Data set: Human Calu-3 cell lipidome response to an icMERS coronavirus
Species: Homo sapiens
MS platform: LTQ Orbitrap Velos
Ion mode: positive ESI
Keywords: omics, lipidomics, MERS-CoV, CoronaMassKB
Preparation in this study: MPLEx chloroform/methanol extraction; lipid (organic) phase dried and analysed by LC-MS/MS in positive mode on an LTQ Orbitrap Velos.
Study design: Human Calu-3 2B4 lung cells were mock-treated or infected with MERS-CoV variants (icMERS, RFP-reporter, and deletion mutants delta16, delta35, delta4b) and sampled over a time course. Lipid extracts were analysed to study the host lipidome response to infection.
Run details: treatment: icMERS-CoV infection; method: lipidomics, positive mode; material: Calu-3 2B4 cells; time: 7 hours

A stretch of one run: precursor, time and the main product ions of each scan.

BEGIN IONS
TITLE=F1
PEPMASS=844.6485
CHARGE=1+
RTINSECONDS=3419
184.0060 4
309.9115 3
361.1857 1
462.3652 4
484.5319 2
604.2720 2
633.6478 3
645.7351 3
657.7872 2
658.7809 4
659.6558 100
660.8226 1
661.6888 2
702.8276 1
703.6807 6
746.6599 2
784.6991 5
785.5956 29
786.6238 50
798.8593 1
826.7047 12
827.7001 2
END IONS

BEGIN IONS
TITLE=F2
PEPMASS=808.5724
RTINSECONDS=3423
184.0241 13
625.6393 20
653.6783 2
749.5678 100
750.2260 4
END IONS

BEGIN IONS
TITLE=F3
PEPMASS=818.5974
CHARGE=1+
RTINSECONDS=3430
184.0000 100
508.4740 3
550.3770 15
619.6386 2
633.6555 73
635.6300 2
676.6346 8
677.6568 12
758.7069 12
759.6246 58
760.5620 2
774.6730 8
775.5891 10
END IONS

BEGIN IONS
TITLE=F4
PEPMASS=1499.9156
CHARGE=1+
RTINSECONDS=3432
478.4362 2
603.7588 2
681.5854 2
683.5977 2
718.7064 36
720.7623 4
723.5988 4
732.2643 3
732.8668 12
740.6859 37
744.7199 11
756.7079 26
780.8346 3
782.6533 100
783.4178 3
796.6467 7
890.0272 2
901.7133 5
965.6812 2
1113.0059 3
1119.5228 3
1441.1545 7
END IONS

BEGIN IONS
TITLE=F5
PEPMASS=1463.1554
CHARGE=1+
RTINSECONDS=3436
718.7477 9
719.7721 17
720.7234 100
732.7609 1
733.7457 2
734.7360 12
744.6978 72
745.6981 16
746.7149 10
758.7136 13
759.7546 2
760.7532 1
902.8873 2
903.8463 5
927.7961 8
928.7960 1
1405.1934 6
END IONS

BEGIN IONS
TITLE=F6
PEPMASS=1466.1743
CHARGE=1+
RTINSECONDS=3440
98.9838 3
104.1068 2
124.9997 11
184.0731 100
185.0767 13
186.0775 4
198.0888 1
END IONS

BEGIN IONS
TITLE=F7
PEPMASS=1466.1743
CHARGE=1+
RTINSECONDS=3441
719.8524 4
720.7006 81
721.6549 100
722.6279 52
734.6873 10
735.6800 12
736.7565 6
744.6810 36
745.6665 67
746.6526 59
747.6493 4
748.6570 2
758.6782 7
759.6741 12
760.6874 12
903.6776 4
904.7091 5
905.7803 4
927.6699 3
928.7009 9
929.7346 7
1407.1646 11
END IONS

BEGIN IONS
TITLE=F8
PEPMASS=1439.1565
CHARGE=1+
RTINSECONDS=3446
718.7942 7
719.9796 14
720.7567 100
721.6952 15
722.6935 3
732.7225 2
733.7567 2
734.7393 16
735.7568 2
805.8451 1
844.6654 1
901.7788 1
902.8671 2
903.8019 9
904.7476 1
1381.2502 3
END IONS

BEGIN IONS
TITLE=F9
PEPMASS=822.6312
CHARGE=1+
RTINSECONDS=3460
184.0152 100
184.9684 10
186.0169 3
508.5056 2
639.6585 8
681.7706 1
763.6611 38
END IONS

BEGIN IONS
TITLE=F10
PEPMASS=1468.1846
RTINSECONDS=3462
720.6974 54
721.6953 93
722.6940 45
734.6942 7
735.7310 13
736.7515 8
746.7072 49
747.7084 100
748.6932 57
749.7849 2
760.7852 8
761.7336 15
762.7690 8
805.7976 2
807.7957 2
903.8035 2
904.8744 7
905.7767 3
929.6597 4
930.7747 6
931.7786 6
1409.1239 12
END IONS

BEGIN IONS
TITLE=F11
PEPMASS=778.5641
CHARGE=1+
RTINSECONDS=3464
184.0555 2
292.3262 2
294.3319 2
385.3384 18
386.3610 34
387.3596 20
389.3822 35
390.3542 90
392.3736 76
393.3629 100
394.3725 48
464.4597 4
465.4982 1
490.4431 1
637.7619 3
734.7115 2
759.6826 12
760.6921 40
END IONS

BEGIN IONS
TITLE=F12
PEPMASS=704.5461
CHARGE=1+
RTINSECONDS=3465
184.0923 3
266.2787 1
267.2627 2
313.3453 1
314.3834 1
339.3241 17
340.3385 27
341.3473 18
364.3205 75
365.3125 100
366.3072 51
390.3157 5
391.3322 7
392.3099 4
563.6255 2
685.6672 8
686.6553 31
END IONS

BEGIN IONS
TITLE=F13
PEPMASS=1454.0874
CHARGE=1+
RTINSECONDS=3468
339.3147 3
364.2383 28
389.2679 16
390.3454 2
392.2469 1
512.4034 2
561.5409 5
611.5707 10
684.6479 1
702.5375 29
734.6102 3
752.5353 100
776.7268 3
924.7615 12
950.9447 1
974.8070 14
END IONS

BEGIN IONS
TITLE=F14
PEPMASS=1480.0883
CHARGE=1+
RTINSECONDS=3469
392.2782 8
703.6431 3
718.8234 4
720.7661 38
732.6797 12
733.7639 23
734.7230 61
745.8997 4
746.7275 100
747.6929 36
748.6865 26
760.7064 41
761.6619 6
762.7430 7
774.7885 4
776.6405 8
777.6647 14
778.6885 13
916.8831 5
917.7878 5
929.8508 5
1421.2102 10
END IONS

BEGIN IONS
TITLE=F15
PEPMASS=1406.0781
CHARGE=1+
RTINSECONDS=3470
339.2877 14
340.2662 10
341.3830 3
364.2513 38
365.2237 22
366.2935 4
390.3479 1
462.4506 3
561.4933 10
562.5729 14
563.5934 7
684.6970 3
685.6257 5
686.6920 3
702.0209 7
702.6590 56
703.6080 100
704.6421 54
924.7252 8
925.8610 23
926.8508 26
1265.1436 2
END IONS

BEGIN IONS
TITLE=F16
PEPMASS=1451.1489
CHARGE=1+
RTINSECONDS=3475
364.3762 5
385.3741 3
608.6445 2
703.7609 3
704.7754 3
705.8486 4
718.7007 4
719.8599 3
732.8002 2
744.6416 1
746.1388 3
746.7612 34
747.7427 91
748.7312 100
749.7933 46
761.9076 2
930.0100 2
930.8616 2
971.0344 2
972.0662 4
1390.1594 2
1432.9264 2
END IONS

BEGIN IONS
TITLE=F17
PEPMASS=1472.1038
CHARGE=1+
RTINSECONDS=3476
339.3190 5
364.2708 10
586.8115 3
603.5908 3
627.5200 3
629.6072 100
702.6599 27
709.6189 4
723.7726 5
736.6870 5
747.5894 4
768.7589 15
769.8364 17
770.6390 87
771.6348 5
849.4301 8
893.5658 7
911.7921 4
992.8679 16
1410.9126 12
1454.5032 4
1472.1010 8
END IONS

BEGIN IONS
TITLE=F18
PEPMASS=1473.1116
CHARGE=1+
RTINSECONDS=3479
366.1602 4
562.6854 5
629.6857 8
630.6403 44
631.8433 23
703.7495 5
705.8849 9
718.7952 6
746.7379 19
747.8077 14
748.7622 5
771.4492 51
772.7202 100
773.6737 24
795.7178 7
868.7896 6
953.9084 5
993.7971 17
995.0127 14
995.9768 7
1433.1143 6
1457.3578 6
END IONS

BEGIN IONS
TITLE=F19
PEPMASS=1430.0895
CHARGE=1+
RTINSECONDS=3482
292.3027 1
339.3207 19
364.3071 18
390.3157 34
392.3203 1
462.3538 3
561.6472 8
587.6263 13
684.6412 3
701.5374 2
702.6586 57
710.7130 4
726.8293 1
728.6042 100
949.7330 1
950.8799 40
951.5698 1
978.9841 1
1289.1619 1
END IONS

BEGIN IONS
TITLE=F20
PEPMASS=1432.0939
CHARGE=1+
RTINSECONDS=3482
339.2859 25
340.2613 12
364.2546 21
365.2765 12
390.3184 45
391.3113 27
392.3666 6
462.4078 4
562.6541 7
563.6329 19
587.6691 10
588.6322 13
589.6713 6
702.5792 35
703.6335 52
704.6465 41
728.6531 66
729.6523 100
730.6559 50
950.8977 18
952.0173 36
953.0077 38
END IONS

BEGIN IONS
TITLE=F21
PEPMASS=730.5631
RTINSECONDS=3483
95.0851 5
102.9640 2
109.1007 5
112.1208 2
125.0005 2
135.1170 3
184.0730 100
224.0531 2
266.2557 2
266.2835 8
270.2384 3
292.2997 6
293.3027 8
339.2889 41
340.2922 78
341.2949 43
387.0016 2
390.2805 5
391.2809 11
392.2809 7
450.0880 2
548.7291 2
END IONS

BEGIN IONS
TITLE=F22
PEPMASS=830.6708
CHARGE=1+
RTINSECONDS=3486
108.0817 5
137.0236 5
146.9814 18
184.0733 100
195.1687 5
394.7107 5
394.8775 5
487.0204 6
494.3000 5
526.3013 5
530.8188 5
560.5153 5
563.8743 5
587.8452 6
631.5547 8
651.2802 5
771.5345 18
END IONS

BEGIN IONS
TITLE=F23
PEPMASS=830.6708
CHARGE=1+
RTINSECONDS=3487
184.0411 12
382.1212 9
383.2184 4
470.3999 5
562.1534 4
629.8129 7
630.6679 5
631.6299 100
645.6046 85
647.6689 6
661.7319 7
689.6617 18
707.6523 8
732.5826 5
757.6964 4
771.5826 94
772.6825 16
773.5848 4
787.6047 5
803.4032 7
812.7526 20
813.6176 7
END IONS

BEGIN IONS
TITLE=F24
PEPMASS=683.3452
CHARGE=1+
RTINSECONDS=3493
151.0873 1
195.1821 2
280.3064 1
291.2629 19
309.2660 100
339.9896 35
397.4254 1
441.3604 2
442.2895 4
537.5482 20
559.6020 8
561.9074 1
562.5976 8
563.6240 23
584.5367 11
585.5321 11
627.5099 2
663.0690 1
664.0562 3
665.0369 8
666.2631 94
666.9482 2
END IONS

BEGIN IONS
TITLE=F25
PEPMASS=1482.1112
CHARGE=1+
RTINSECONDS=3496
392.3144 3
718.7866 7
719.7888 12
720.6851 100
721.7001 4
729.7839 4
734.7054 22
735.7433 18
736.8214 9
746.7319 16
747.7469 12
748.8123 13
752.7428 6
753.7591 10
761.6950 12
762.8002 77
763.8125 8
764.7213 5
776.7654 17
903.7513 5
945.8807 10
1423.2712 8
END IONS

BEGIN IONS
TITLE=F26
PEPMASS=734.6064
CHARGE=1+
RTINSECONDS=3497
184.0136 100
184.9862 1
294.3085 60
296.2864 3
448.3104 4
593.6093 1
609.7513 1
635.6042 2
691.5592 1
734.6155 50
END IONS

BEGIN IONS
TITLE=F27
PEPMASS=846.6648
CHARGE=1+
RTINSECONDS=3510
183.9943 20
283.2857 2
552.2783 1
659.7897 2
660.7475 3
661.6797 16
663.6365 2
705.7707 8
786.6365 10
787.6794 55
788.7283 100
828.8273 2
END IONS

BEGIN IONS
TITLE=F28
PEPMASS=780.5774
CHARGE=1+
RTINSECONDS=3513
262.2091 1
294.3188 4
362.2690 2
363.4420 1
387.3331 20
388.3132 40
389.3259 24
392.3081 65
393.3392 100
394.3322 46
418.3483 7
419.4339 9
420.3580 6
588.7410 2
600.6727 31
602.7612 3
611.6166 2
618.6196 15
639.6636 10
721.6171 27
761.7124 6
762.6675 42
END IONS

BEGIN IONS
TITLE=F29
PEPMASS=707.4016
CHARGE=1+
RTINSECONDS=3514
179.1386 1
184.0331 13
185.0339 2
193.1616 1
237.1811 2
322.0610 35
333.3550 28
350.0622 2
351.3823 100
371.1561 2
439.4146 2
561.7316 1
564.6620 1
565.6566 2
566.7271 3
587.7476 4
609.6407 5
688.1591 2
689.0665 4
690.3607 50
END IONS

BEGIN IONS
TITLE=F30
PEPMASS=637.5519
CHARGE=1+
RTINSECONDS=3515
135.0919 2
144.9837 2
149.1433 2
161.1257 2
199.0965 2
213.1100 3
225.2012 2
227.1794 3
289.3299 5
293.2753 2
295.3354 2
305.2957 7
307.3185 100
309.3268 3
311.3043 6
313.2955 4
331.2816 2
333.3282 3
563.5858 2
581.3312 19
601.5660 3
619.7271 27
END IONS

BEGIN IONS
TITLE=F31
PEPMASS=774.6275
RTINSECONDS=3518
184.0221 95
185.0168 17
185.9999 3
414.3541 9
463.3051 2
481.3856 4
633.6357 18
650.7136 1
651.6395 7
731.6154 100
END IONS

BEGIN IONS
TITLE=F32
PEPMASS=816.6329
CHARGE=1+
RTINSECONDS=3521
183.9774 100
184.9758 28
185.9927 10
369.2094 2
504.4494 1
505.4070 2
551.5446 1
675.7297 2
693.5660 3
757.5909 13
773.5967 10
END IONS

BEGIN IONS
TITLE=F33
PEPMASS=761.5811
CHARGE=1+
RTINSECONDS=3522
184.0233 100
184.9752 9
294.3262 29
295.3225 7
296.3304 4
320.3771 1
448.4180 1
496.4895 1
636.6746 2
717.6193 1
END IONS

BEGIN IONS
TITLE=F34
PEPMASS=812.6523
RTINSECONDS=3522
124.9997 2
146.9817 33
147.9852 2
148.9859 2
184.0731 100
185.0769 6
207.9980 4
605.5494 2
606.5532 10
607.5560 10
627.5310 5
628.5343 19
629.5381 22
752.5261 10
753.5301 14
END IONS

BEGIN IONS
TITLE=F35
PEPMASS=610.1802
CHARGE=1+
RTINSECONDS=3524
147.0656 5
149.0448 13
167.0553 1
221.0843 32
225.0428 2
239.0950 8
266.9989 13
281.0511 20
285.0096 19
299.0614 12
326.9654 3
339.0379 1
341.0178 1
344.9762 3
355.0695 100
400.9842 15
415.0366 11
418.9947 4
489.0554 2
END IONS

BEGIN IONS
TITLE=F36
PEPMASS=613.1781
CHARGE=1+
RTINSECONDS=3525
147.0655 12
149.0448 30
221.0842 44
222.0848 28
223.0807 24
239.0954 12
266.9986 13
267.9988 14
268.9954 15
281.0509 18
282.0511 21
283.0481 21
285.0096 21
286.0095 20
287.0064 25
301.0588 13
355.0694 47
356.0703 78
357.0675 100
358.0675 86
402.9822 20
403.9823 22
END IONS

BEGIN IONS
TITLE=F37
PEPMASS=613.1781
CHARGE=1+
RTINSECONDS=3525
221.0652 5
222.0861 4
223.0518 4
267.0329 2
269.1411 3
281.0574 4
282.0869 4
283.0577 4
284.0665 2
355.1344 45
356.1359 74
357.1302 100
358.0969 83
371.1465 2
372.1156 4
373.1422 6
374.1304 5
418.1062 2
579.1998 3
580.2219 9
594.9503 3
596.1586 5
END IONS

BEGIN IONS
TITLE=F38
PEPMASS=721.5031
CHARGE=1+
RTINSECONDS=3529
184.0165 100
184.9744 16
186.0202 2
364.3688 2
483.6567 1
575.7153 2
576.7258 2
580.6006 6
581.7256 4
597.6211 4
598.6877 3
663.6577 2
703.9149 1
704.9143 1
705.7384 1
END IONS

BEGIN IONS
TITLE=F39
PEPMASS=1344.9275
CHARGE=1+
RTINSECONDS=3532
664.6255 16
665.5929 12
689.4089 26
760.9300 37
798.8609 12
808.8627 17
810.4996 13
883.1703 18
886.7164 14
945.4481 18
1076.0938 18
1077.6880 13
1155.6849 19
1206.2708 14
1220.7430 45
1241.3514 15
1270.4968 11
1285.1886 31
1316.8038 15
1323.7323 29
1327.0303 74
1328.0543 100
END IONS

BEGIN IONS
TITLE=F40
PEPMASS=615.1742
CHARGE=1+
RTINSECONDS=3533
149.0446 19
151.0412 16
221.0842 19
222.0850 16
223.0801 25
224.0819 16
268.9962 12
282.0518 11
283.0478 18
284.0482 15
287.0067 22
288.0065 13
301.0593 11
355.0700 11
356.0703 31
357.0672 76
358.0677 100
359.0648 63
360.0651 46
403.9819 13
404.9799 14
405.9797 12
END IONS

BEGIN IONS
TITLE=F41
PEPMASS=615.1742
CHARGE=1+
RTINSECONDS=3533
222.0523 2
222.9993 4
224.0487 4
269.1248 3
270.1037 3
282.0562 2
283.0119 3
284.0491 4
355.0276 8
356.0925 27
357.0759 64
358.0532 100
359.0572 63
360.0486 49
373.0908 4
374.1003 6
375.0958 3
376.0913 3
581.2466 3
582.1543 12
597.2538 3
598.1876 8
END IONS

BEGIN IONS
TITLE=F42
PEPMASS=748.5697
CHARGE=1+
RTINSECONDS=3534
184.0213 21
185.0305 5
185.9948 1
605.6791 8
606.7807 17
607.6925 100
608.4791 1
END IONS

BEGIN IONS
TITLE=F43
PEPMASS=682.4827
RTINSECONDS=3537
147.0990 3
266.2820 5
283.2708 5
311.3022 11
368.4052 3
442.3273 4
444.4490 3
470.5605 4
486.7563 3
536.5824 5
542.0479 4
554.9106 3
562.6275 13
584.6170 5
596.5010 6
611.5945 5
626.6508 6
646.5751 10
647.7077 5
663.2006 4
664.6154 49
665.5926 100
END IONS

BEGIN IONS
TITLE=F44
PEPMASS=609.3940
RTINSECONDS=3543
221.0267 4
267.0150 2
281.0510 4
355.0872 100
371.1165 5
415.0257 1
496.3660 2
497.3646 4
551.6006 1
552.4613 12
553.3928 46
577.1043 4
593.1564 2
END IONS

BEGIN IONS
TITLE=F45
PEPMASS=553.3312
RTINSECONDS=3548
269.2672 2
282.2783 3
283.2807 4
285.2913 3
286.2937 4
296.2932 3
297.2976 4
299.3077 3
300.3080 5
310.3110 3
311.3134 4
313.3209 3
314.3248 4
327.0701 3
327.3413 2
328.3427 3
440.2068 9
441.2095 18
496.2691 28
497.2716 100
534.5551 3
553.3356 36
END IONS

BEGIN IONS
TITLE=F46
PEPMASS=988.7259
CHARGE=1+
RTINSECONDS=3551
313.2946 7
352.2568 12
376.4254 9
597.6436 7
646.6765 21
650.5435 14
663.6101 13
727.5615 8
784.8140 8
808.9843 17
810.8321 16
824.8808 8
826.8911 8
868.7825 7
901.1525 8
921.4974 9
928.6698 20
945.1526 12
946.3895 9
952.9226 16
970.9155 100
971.7986 19
END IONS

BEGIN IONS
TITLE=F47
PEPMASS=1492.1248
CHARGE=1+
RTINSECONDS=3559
605.6360 100
704.7910 2
718.6313 1
720.7957 2
732.7328 3
734.6926 2
744.8315 2
746.7097 91
747.6864 3
748.8041 3
760.7728 10
772.8188 4
788.8093 2
790.6561 3
831.7828 1
929.9120 1
971.7411 2
972.8658 1
1013.1371 1
1154.0105 1
1349.2645 1
1433.3513 1
END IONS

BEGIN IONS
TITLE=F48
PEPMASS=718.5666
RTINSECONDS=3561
184.0280 61
325.3292 4
326.3293 6
327.3637 3
339.3399 19
340.3349 27
341.3435 12
353.3904 3
354.3473 4
364.3125 10
365.3146 12
366.3483 5
378.3505 81
379.3280 100
380.3158 45
392.3621 18
393.3611 26
394.3461 13
478.4180 4
577.6185 43
699.7130 18
700.6716 28
END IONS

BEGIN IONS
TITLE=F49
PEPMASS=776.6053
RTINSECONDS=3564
93.0696 2
95.0853 2
109.1010 2
120.9661 13
121.1011 2
124.9998 3
135.1168 2
145.9979 2
164.0084 15
176.9924 2
184.0732 100
185.0768 4
307.2995 7
385.2734 3
445.2686 2
465.2371 6
613.5555 2
635.5369 6
636.5402 2
653.5474 2
733.5137 7
734.5176 2
END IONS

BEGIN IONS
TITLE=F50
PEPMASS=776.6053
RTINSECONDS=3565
163.9505 1
184.0402 27
185.0439 2
385.3543 8
390.4260 2
392.3693 23
414.3597 10
465.3327 2
483.3473 4
508.4047 1
577.6426 4
591.6831 15
613.6985 2
634.7780 1
635.7098 16
653.6873 7
732.9229 10
733.6463 100
758.6315 4
END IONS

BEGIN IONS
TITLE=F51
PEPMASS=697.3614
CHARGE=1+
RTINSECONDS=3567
151.0756 1
209.2671 2
305.3079 18
321.8257 1
323.3289 100
324.1907 1
340.0275 31
678.6241 2
679.7412 13
680.4120 51
END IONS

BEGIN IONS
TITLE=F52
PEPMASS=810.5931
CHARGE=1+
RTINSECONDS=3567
95.0852 2
97.1009 1
109.1010 1
124.9998 1
146.9818 100
184.0732 54
265.2524 2
267.2682 1
467.2533 5
469.2688 2
605.5505 45
606.5533 8
627.5317 66
628.5354 10
751.5238 18
752.5283 3
810.6006 6
END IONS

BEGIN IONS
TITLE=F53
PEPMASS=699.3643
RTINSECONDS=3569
165.0955 1
209.0526 2
235.2304 1
280.2828 12
281.2856 3
294.2496 6
305.2802 20
306.3149 11
307.2797 8
323.2921 95
324.3413 62
325.3054 55
339.9804 25
341.0130 13
342.0726 21
574.5947 1
639.6499 1
679.0442 1
679.8231 4
680.7471 8
681.5076 37
682.3651 100
END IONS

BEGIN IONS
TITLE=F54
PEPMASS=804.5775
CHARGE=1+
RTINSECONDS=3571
184.0423 11
185.1005 2
294.3382 3
359.3314 11
387.3669 7
392.3775 60
413.3857 26
418.3939 22
444.4233 7
446.4396 59
482.2496 2
536.3776 1
605.6859 100
619.8122 9
662.7359 2
663.6917 8
680.7115 1
745.6602 2
746.7485 2
760.6929 8
761.6954 3
786.7258 18
END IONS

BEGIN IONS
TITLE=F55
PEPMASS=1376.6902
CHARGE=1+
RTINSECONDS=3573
490.6802 26
527.2294 63
656.4452 15
740.9707 100
746.8154 57
767.7559 29
783.7386 22
784.4172 41
785.8217 54
789.6801 17
798.8976 56
809.8557 32
838.7050 43
847.9210 37
1056.4240 19
1253.1013 19
1272.9912 61
1330.0632 57
1333.2817 66
1341.9878 66
1358.3318 56
END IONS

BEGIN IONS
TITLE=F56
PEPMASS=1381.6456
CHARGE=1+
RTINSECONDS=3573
485.2812 11
493.5216 13
518.4277 7
594.6876 8
627.5992 7
742.7817 9
773.6992 18
778.5157 6
788.6851 13
794.7947 7
814.7147 100
815.7427 37
816.7961 9
853.8608 16
1015.9878 9
1090.1183 14
1097.7361 11
1177.8693 34
1249.9703 7
1322.0093 7
1363.2361 7
1364.5852 8
END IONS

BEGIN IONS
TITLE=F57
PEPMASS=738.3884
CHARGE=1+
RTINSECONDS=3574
163.8604 3
266.2044 1
267.2899 1
294.2819 9
295.3003 8
296.2912 2
361.3788 2
378.3018 5
400.2943 6
414.3082 3
441.2643 2
459.3434 2
575.6638 2
597.7015 5
615.6647 3
640.5589 2
679.5336 2
694.7025 3
695.5858 100
696.4445 1
720.6323 3
721.5581 1
END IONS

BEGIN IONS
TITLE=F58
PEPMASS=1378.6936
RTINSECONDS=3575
499.3594 49
590.6058 56
593.5541 30
615.6436 22
782.6233 26
810.7028 26
811.6677 100
821.7974 53
836.6088 47
838.7930 41
840.6964 36
852.6520 23
969.8274 23
991.0511 85
1013.5811 21
1062.6163 27
1116.9995 31
1221.9760 44
1276.2183 44
1290.1985 54
1304.4244 24
1351.2600 24
END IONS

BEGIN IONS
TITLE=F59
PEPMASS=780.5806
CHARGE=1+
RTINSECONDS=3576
360.3345 3
363.3183 13
364.2812 5
387.3226 19
388.3199 32
389.3259 17
390.2881 18
391.3860 8
392.3315 73
393.3278 86
394.3167 35
418.3444 49
420.3806 11
421.3561 17
422.3730 8
497.3474 3
639.0191 4
639.6564 100
721.5558 32
736.6003 6
761.6868 14
762.6555 33
END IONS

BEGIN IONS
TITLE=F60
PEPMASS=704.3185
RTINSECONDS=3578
123.1453 3
184.0729 9
187.0102 2
189.7815 3
250.7791 2
340.1361 3
458.9230 3
539.2926 3
633.4109 3
654.6254 4
704.3212 100
END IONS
